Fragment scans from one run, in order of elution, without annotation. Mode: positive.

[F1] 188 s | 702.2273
144.101 : 293
265.107 : 122
297.142 : 104
310.118 : 333
337.137 : 317
338.144 : 133
401.233 : 101
420.175 : 158
475.206 : 96
511.179 : 126
583.234 : 143
586.264 : 137
630.295 : 602
630.350 : 101
631.302 : 268
654.313 : 108
666.282 : 551
667.276 : 208
668.276 : 100
686.344 : 999
687.341 : 242
688.343 : 134

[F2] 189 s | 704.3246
144.104 : 182
227.110 : 49
274.142 : 47
310.119 : 222
312.114 : 49
337.136 : 81
361.159 : 65
369.105 : 48
543.253 : 56
630.294 : 143
631.299 : 71
654.313 : 155
655.312 : 48
656.320 : 57
666.274 : 157
667.277 : 85
668.275 : 83
686.341 : 999
687.344 : 309
688.339 : 309
689.346 : 98
702.253 : 520

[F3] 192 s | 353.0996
321.087 : 999
322.091 : 169
323.084 : 315

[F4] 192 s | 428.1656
119.087 : 104
124.054 : 138
129.078 : 120
134.100 : 112
145.126 : 106
187.114 : 136
215.093 : 108
256.187 : 108
260.113 : 120
282.209 : 134
285.115 : 110
321.083 : 399
328.131 : 108
342.135 : 130
351.162 : 108
351.242 : 106
353.114 : 999
354.119 : 134
361.237 : 163
394.225 : 116
398.039 : 114
426.237 : 132

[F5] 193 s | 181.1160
91.054 : 277
92.058 : 351
95.860 : 412
95.979 : 378
100.961 : 405
107.083 : 533
109.096 : 270
111.967 : 297
113.972 : 311
115.052 : 277
121.102 : 277
129.966 : 304
133.100 : 311
135.077 : 277
135.115 : 824
136.122 : 331
145.100 : 898
149.002 : 412
158.050 : 317
163.078 : 365
163.113 : 999
167.085 : 304

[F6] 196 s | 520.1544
80.042 : 289
100.969 : 277
152.066 : 277
180.064 : 300
187.066 : 277
209.091 : 295
222.116 : 306
255.112 : 289
257.042 : 347
273.110 : 300
292.076 : 289
319.078 : 283
320.073 : 462
322.086 : 347
340.305 : 347
353.111 : 999
354.113 : 398
355.110 : 352
371.142 : 393
388.085 : 352
399.158 : 410
462.275 : 283

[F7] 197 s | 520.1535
137.099 : 125
144.102 : 137
183.064 : 130
230.046 : 137
250.158 : 125
259.123 : 130
272.109 : 216
320.080 : 183
321.085 : 244
353.113 : 999
354.111 : 204
355.110 : 339
375.100 : 153
389.207 : 130
400.162 : 197
401.142 : 188
413.168 : 142
439.204 : 128
513.835 : 142
517.279 : 142
518.165 : 172
518.346 : 139

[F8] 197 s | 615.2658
135.932 : 466
163.073 : 441
190.124 : 433
215.040 : 400
233.089 : 408
245.120 : 400
253.021 : 391
267.086 : 391
280.154 : 433
310.176 : 466
321.143 : 674
321.168 : 416
388.218 : 500
403.237 : 416
453.231 : 524
487.205 : 607
496.238 : 441
531.231 : 999
547.731 : 400
553.245 : 458
571.262 : 607
597.276 : 508

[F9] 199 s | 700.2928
199.111 : 143
276.158 : 194
344.144 : 95
381.200 : 145
384.151 : 151
392.243 : 116
510.264 : 94
611.271 : 101
650.294 : 112
652.266 : 215
653.268 : 125
654.274 : 104
682.308 : 999
683.311 : 507
684.309 : 661
685.310 : 122
686.313 : 103
696.302 : 147
697.287 : 123
697.366 : 101
698.285 : 206
698.347 : 126

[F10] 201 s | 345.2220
111.087 : 769
135.116 : 999
149.102 : 835
160.015 : 737
163.076 : 802
165.051 : 721
172.965 : 786
178.061 : 721
199.110 : 753
210.255 : 884
215.119 : 721
228.129 : 802
239.115 : 884
243.142 : 769
245.225 : 835
262.156 : 737
265.109 : 737
267.161 : 868
292.123 : 721
309.168 : 786
343.107 : 769
343.215 : 721

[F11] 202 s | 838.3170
116.070 : 746
197.018 : 602
211.113 : 590
224.105 : 650
252.079 : 602
291.151 : 698
297.083 : 590
311.088 : 553
359.169 : 578
367.182 : 722
379.210 : 626
405.162 : 650
478.150 : 590
514.129 : 578
539.334 : 650
616.352 : 578
686.246 : 602
689.383 : 590
706.294 : 566
707.739 : 590
796.322 : 999
818.363 : 951

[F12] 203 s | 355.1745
109.100 : 151
131.082 : 158
137.096 : 177
142.095 : 158
159.078 : 177
168.104 : 171
193.135 : 161
230.063 : 164
246.980 : 180
273.153 : 174
283.139 : 184
284.276 : 171
309.119 : 158
314.174 : 168
319.228 : 158
321.087 : 461
322.090 : 309
336.257 : 261
337.176 : 177
338.230 : 158
353.109 : 422
353.226 : 999

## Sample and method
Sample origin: Cyanobacteria
Acquired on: maXis
Preparation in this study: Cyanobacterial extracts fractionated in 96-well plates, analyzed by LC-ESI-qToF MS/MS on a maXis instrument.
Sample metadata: method: LC-ESI-qToF MS/MS, maXis
Data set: Cyanobacteria
